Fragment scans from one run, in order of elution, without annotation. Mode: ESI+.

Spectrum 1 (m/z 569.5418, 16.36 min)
123.0949 ... 8
135.1126 ... 11
149.0598 ... 7
225.1625 ... 41
271.3223 ... 100
495.6570 ... 11

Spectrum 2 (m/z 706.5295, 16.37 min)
184.0737 ... 100
185.0772 ... 27
186.0781 ... 11

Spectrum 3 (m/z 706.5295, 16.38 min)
183.9990 ... 100
185.0192 ... 30
186.0187 ... 14

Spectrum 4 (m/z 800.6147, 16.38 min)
101.8492 ... 6
108.9309 ... 6
122.8839 ... 7
146.9813 ... 12
160.9691 ... 6
174.9061 ... 7
184.0741 ... 44
249.0570 ... 10
282.1321 ... 7
341.9384 ... 7
419.5170 ... 7
459.2487 ... 14
460.2518 ... 11
461.2522 ... 20
462.2542 ... 7
470.2626 ... 8
471.2650 ... 10
616.3018 ... 7
617.4545 ... 18
638.8519 ... 7
712.4916 ... 39
713.4927 ... 100

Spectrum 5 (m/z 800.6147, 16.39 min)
231.0822 ... 5
460.4454 ... 15
461.2938 ... 13
462.3076 ... 13
511.3695 ... 6
570.6890 ... 10
617.5527 ... 5
646.7224 ... 6
712.5910 ... 62
713.5576 ... 100
726.7436 ... 4
740.6675 ... 6
741.5977 ... 35
742.7550 ... 4
781.7437 ... 7
782.6551 ... 6

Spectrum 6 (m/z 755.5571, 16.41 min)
184.0737 ... 100
185.0776 ... 16
225.2224 ... 5
272.2984 ... 4
570.5482 ... 59

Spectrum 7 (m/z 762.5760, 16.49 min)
184.0736 ... 100
550.3280 ... 8
621.4797 ... 5

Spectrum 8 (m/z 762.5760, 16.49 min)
184.0563 ... 29
476.2253 ... 5
491.3365 ... 4
550.3886 ... 17
563.5559 ... 4
576.5377 ... 5
577.5753 ... 11
621.4765 ... 100
703.5358 ... 13
704.5620 ... 15
732.9785 ... 5
744.6700 ... 6

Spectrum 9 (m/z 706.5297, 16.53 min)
184.0737 ... 100
185.0772 ... 27
186.0781 ... 12

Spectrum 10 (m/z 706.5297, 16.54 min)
183.9987 ... 100
185.0121 ... 32
186.0193 ... 13

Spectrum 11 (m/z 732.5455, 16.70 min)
184.0311 ... 100
185.0110 ... 24
186.0385 ... 11

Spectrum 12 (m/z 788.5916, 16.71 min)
103.0686 ... 6
104.9002 ... 6
120.9629 ... 8
128.1300 ... 5
151.0125 ... 6
171.1010 ... 6
184.0736 ... 100
194.9315 ... 6
201.0887 ... 6
242.8160 ... 6
273.2584 ... 6
279.7943 ... 6
284.0855 ... 6
302.0455 ... 6
340.6756 ... 7
392.9194 ... 7
403.3617 ... 7
476.3175 ... 7
495.2059 ... 6
590.2994 ... 6
699.8374 ... 7

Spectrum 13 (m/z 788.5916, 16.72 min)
184.0062 ... 44
198.9786 ... 5
441.4322 ... 6
465.3295 ... 6
476.4824 ... 18
601.5528 ... 5
602.7544 ... 18
603.5952 ... 72
605.5199 ... 14
647.5536 ... 35
665.5783 ... 5
728.6629 ... 36
729.5643 ... 45
730.5563 ... 100
745.3773 ... 14
746.3373 ... 5
752.4708 ... 5
753.4631 ... 13
756.5765 ... 6
769.8062 ... 6
770.6045 ... 21
771.7061 ... 17

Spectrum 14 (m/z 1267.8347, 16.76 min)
548.4212 ... 18
728.5679 ... 16
750.3618 ... 43
819.5519 ... 13
821.6031 ... 14
892.4573 ... 39
933.6965 ... 28
985.4579 ... 24
1041.3282 ... 100
1043.2394 ... 21
1097.0580 ... 25
1097.8242 ... 90
1098.6208 ... 14
1117.1792 ... 17
1166.6035 ... 18
1208.9021 ... 16
1209.7955 ... 34
1210.6686 ... 19
1223.2687 ... 20
1233.0505 ... 18
1236.0822 ... 26
1249.7964 ... 69

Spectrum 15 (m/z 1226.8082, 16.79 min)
931.6660 ... 5
985.5402 ... 5
1040.7365 ... 5
1041.6211 ... 27
1096.5320 ... 10
1097.6338 ... 61
1152.0221 ... 8
1153.5518 ... 100
1154.4493 ... 5

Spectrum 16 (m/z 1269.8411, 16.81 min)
457.0726 ... 12
623.2543 ... 20
666.3362 ... 13
726.7396 ... 19
728.3372 ... 10
876.5745 ... 11
932.6112 ... 28
955.8418 ... 19
964.8389 ... 19
983.3519 ... 10
984.9888 ... 14
985.6578 ... 11
986.5996 ... 22
1041.5320 ... 30
1042.5425 ... 100
1043.1550 ... 14
1097.6333 ... 19
1098.6857 ... 57
1100.2561 ... 22
1211.9910 ... 13
1238.4612 ... 14
1252.3414 ... 11

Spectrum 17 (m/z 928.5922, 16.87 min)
353.1341 ... 7
483.2918 ... 5
524.5214 ... 8
536.3613 ... 7
537.2712 ... 8
550.3660 ... 8
574.0153 ... 6
577.6325 ... 5
584.9084 ... 8
589.2575 ... 6
597.0352 ... 5
661.6271 ... 6
772.6112 ... 6
783.7083 ... 11
841.5634 ... 6
846.7991 ... 15
868.6649 ... 24
870.6489 ... 22
880.8003 ... 10
898.3760 ... 6
910.7614 ... 47
928.5858 ... 100

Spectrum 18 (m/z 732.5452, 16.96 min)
183.9892 ... 100
185.0292 ... 27
186.0301 ... 11

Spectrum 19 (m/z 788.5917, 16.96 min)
100.0207 ... 5
107.0217 ... 5
182.7883 ... 6
184.0739 ... 100
213.9303 ... 6
281.9123 ... 6
336.3758 ... 6
482.1487 ... 7
577.3781 ... 6

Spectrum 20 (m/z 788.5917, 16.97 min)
184.0331 ... 31
198.9699 ... 10
214.0041 ... 8
307.3339 ... 6
378.3983 ... 6
446.3284 ... 5
476.3818 ... 9
577.6350 ... 12
589.7283 ... 10
601.6765 ... 5
602.5599 ... 13
603.6343 ... 62
610.4998 ... 10
647.6793 ... 26
706.5923 ... 40
728.5319 ... 24
729.6986 ... 18
730.6819 ... 100
745.5743 ... 23
756.7115 ... 5
770.6486 ... 22
771.7526 ... 29

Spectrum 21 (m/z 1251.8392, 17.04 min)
577.5895 ... 99
602.2699 ... 33
637.2786 ... 77
665.2200 ... 48
731.4094 ... 85
752.0698 ... 14
753.7120 ... 64
792.6733 ... 6
881.8837 ... 36
953.8311 ... 100
1090.7964 ... 16
1137.1165 ... 42
1163.0289 ... 53
1170.8643 ... 41
1190.0410 ... 78
1191.9553 ... 33
1234.4004 ... 41
1235.0347 ... 27

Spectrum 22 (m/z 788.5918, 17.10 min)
127.1343 ... 4
184.0739 ... 100
233.7458 ... 4
311.8366 ... 4
367.1965 ... 8
520.9658 ... 5
547.8377 ... 5
647.5107 ... 9

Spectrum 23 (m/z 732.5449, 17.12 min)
183.9975 ... 100
184.9641 ... 30
186.0176 ... 11

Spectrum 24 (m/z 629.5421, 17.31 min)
269.2535 ... 5
270.2181 ... 6
341.3443 ... 73
342.3365 ... 100
343.3224 ... 33

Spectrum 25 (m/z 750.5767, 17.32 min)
184.0755 ... 62
186.0208 ... 4
284.2336 ... 4
392.4030 ... 9
419.6825 ... 6
496.3966 ... 7
551.6758 ... 9
577.8546 ... 7
578.7730 ... 15
609.7048 ... 56
632.4861 ... 6
652.6523 ... 7
690.4550 ... 7
691.4435 ... 18
692.6382 ... 100
704.8528 ... 5
732.8620 ... 14
738.8208 ... 4

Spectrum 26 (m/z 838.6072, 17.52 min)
651.6434 ... 8
652.7183 ... 11
653.6047 ... 100
753.6135 ... 5
780.6472 ... 15

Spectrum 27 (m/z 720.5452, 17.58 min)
184.0738 ... 100
185.0773 ... 27
186.0781 ... 12
720.5448 ... 11

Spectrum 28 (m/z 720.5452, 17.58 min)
184.0308 ... 100
185.0372 ... 28
186.0205 ... 11
720.5460 ... 11

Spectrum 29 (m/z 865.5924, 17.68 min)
579.3257 ... 8
626.5798 ... 7
680.6772 ... 100
681.5443 ... 4
719.8510 ... 5
764.6466 ... 7
780.5020 ... 18
791.4431 ... 7
807.6998 ... 6
818.8910 ... 5

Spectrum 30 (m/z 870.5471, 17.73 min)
120.9662 ... 9
168.0269 ... 23
266.0039 ... 100
605.5511 ... 27
627.5331 ... 5

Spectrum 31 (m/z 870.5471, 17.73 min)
265.9888 ... 100
605.6078 ... 62
627.6287 ... 7
725.5766 ... 24
772.6160 ... 14

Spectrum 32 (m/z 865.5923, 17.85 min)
580.4944 ... 10
581.1868 ... 5
665.5758 ... 4
680.5918 ... 100
690.5421 ... 4
724.6511 ... 26
745.2524 ... 6
764.0594 ... 7
767.6404 ... 7
780.6646 ... 10
783.6616 ... 10
805.5884 ... 17
807.5571 ... 8

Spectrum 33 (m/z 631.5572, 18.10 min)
135.0839 ... 12
145.0578 ... 18
159.0857 ... 15
161.0986 ... 13
163.1001 ... 27
173.0870 ... 12
175.1112 ... 16
189.1441 ... 15
201.1590 ... 13
267.2439 ... 23
268.2545 ... 25
271.2005 ... 20
272.2205 ... 19
289.2191 ... 26
290.2613 ... 30
328.2705 ... 13
341.2946 ... 14
342.3216 ... 18
345.2601 ... 77
346.2905 ... 100
347.2903 ... 15
556.5776 ... 24

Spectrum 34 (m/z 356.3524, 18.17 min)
106.0823 ... 11
145.1109 ... 4
249.2749 ... 6
329.3000 ... 7
338.3720 ... 100
339.4054 ... 9

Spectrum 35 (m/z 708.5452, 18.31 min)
184.0737 ... 100
185.0773 ... 27
186.0780 ... 12

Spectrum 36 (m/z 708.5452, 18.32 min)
184.0911 ... 100
185.1020 ... 29
186.1840 ... 12

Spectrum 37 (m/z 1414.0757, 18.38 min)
706.5683 ... 67
707.5781 ... 100
708.5800 ... 60
720.5736 ... 11
721.6088 ... 13
722.6595 ... 11
890.6445 ... 5
891.7651 ... 4
1355.0693 ... 4

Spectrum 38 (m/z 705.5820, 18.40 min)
184.0735 ... 100
185.0770 ... 30
186.0778 ... 14

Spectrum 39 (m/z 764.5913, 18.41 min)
183.9871 ... 51
579.6713 ... 10
623.5247 ... 100
705.9912 ... 10
706.6263 ... 48
728.5701 ... 4
734.4487 ... 5
746.6505 ... 18

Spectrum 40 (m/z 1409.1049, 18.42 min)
703.5929 ... 56
706.0093 ... 10
706.6459 ... 67
720.5903 ... 8
889.6036 ... 100

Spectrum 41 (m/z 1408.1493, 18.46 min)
702.9819 ... 8
703.6648 ... 47
704.6729 ... 100
705.6455 ... 64
886.6478 ... 41
887.6746 ... 75
888.6597 ... 51

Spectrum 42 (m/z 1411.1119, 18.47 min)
703.5673 ... 25
704.6347 ... 51
705.6229 ... 41
706.6185 ... 40
707.6097 ... 64
708.5507 ... 32
721.6029 ... 8
722.6672 ... 5
888.9946 ... 9
889.7190 ... 38
890.6949 ... 100
891.6492 ... 64

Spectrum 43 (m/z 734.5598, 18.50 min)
184.0392 ... 100
185.0462 ... 27
186.0117 ... 11

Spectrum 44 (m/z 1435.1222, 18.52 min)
703.5445 ... 51
704.6266 ... 45
732.0492 ... 8
732.6735 ... 67
733.6445 ... 81
746.6288 ... 11
747.7061 ... 8
914.4720 ... 7
915.6862 ... 79
916.7144 ... 100

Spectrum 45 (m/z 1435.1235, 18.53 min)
703.5811 ... 51
732.5270 ... 81
746.5700 ... 8
915.5563 ... 100

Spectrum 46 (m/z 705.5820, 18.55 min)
184.0737 ... 100
185.0773 ... 29
186.0780 ... 13

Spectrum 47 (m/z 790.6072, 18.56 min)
184.0703 ... 65
524.3334 ... 7
591.7188 ... 5
603.6587 ... 8
604.7175 ... 6
605.6429 ... 33
610.6841 ... 13
649.6079 ... 45
732.5911 ... 100

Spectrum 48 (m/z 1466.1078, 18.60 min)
732.6631 ... 66
733.6670 ... 100
734.6569 ... 49
746.6326 ... 8
747.6368 ... 15
748.6295 ... 6
915.6794 ... 4
916.6869 ... 6

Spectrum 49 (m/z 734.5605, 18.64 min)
184.0597 ... 100
185.0639 ... 27
186.0803 ... 12

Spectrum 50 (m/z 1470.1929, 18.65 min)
732.5582 ... 80
733.5191 ... 4
738.5948 ... 63
746.6067 ... 8
915.5391 ... 100

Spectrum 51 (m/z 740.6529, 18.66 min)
184.0073 ... 100
185.0191 ... 24
186.0534 ... 10
599.5829 ... 7
721.7304 ... 4
722.6387 ... 17

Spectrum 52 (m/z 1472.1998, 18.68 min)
732.5790 ... 63
733.5970 ... 72
734.6035 ... 46
738.6042 ... 40
739.7209 ... 60
740.7165 ... 41
747.6808 ... 8
753.9819 ... 7
914.7068 ... 12
915.8105 ... 61
916.7354 ... 100
917.6844 ... 59

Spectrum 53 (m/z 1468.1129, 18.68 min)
184.0737 ... 100
185.0773 ... 18
186.0784 ... 10

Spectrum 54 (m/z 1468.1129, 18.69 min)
732.5917 ... 27
733.5723 ... 85
734.5980 ... 100
735.6118 ... 86
736.6698 ... 36
746.8179 ... 5
747.6632 ... 16
748.6371 ... 11
749.7202 ... 11
917.6700 ... 8
918.6750 ... 8
1409.1997 ... 7

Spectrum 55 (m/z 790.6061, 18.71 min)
184.1517 ... 70
524.5737 ... 5
605.5734 ... 22
649.5605 ... 29
732.5927 ... 100

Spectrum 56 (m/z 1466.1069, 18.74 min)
731.8669 ... 5
732.6462 ... 55
733.6478 ... 100
734.6499 ... 46
746.6342 ... 10
747.7132 ... 14
748.7521 ... 8
916.7422 ... 6
917.7577 ... 4
1407.1541 ... 7

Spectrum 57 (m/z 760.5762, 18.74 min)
184.0738 ... 100
185.0773 ... 21
186.0782 ... 6
577.5641 ... 24
701.5571 ... 32

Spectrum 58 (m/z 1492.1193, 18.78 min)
732.6696 ... 60
733.6507 ... 88
734.7196 ... 42
746.6923 ... 9
747.7382 ... 9
748.7434 ... 6
754.6425 ... 7
758.6449 ... 50
759.6873 ... 100
760.7049 ... 65
772.6403 ... 6
773.7060 ... 15
774.6755 ... 6
916.7341 ... 4
941.8878 ... 5
1433.2665 ... 10

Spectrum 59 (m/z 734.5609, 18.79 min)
184.0873 ... 100
185.0901 ... 28
186.0757 ... 12

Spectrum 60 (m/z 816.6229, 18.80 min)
631.5681 ... 28
675.5214 ... 12
758.5326 ... 100

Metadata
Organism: Homo sapiens
Mass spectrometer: LTQ Orbitrap Velos
Study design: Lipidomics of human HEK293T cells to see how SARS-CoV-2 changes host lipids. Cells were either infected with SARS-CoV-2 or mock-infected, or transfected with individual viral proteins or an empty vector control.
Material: cells
Time: 48 h
Strain: HEK293T
Treatment: viral protein NSP1 plasmid
Study: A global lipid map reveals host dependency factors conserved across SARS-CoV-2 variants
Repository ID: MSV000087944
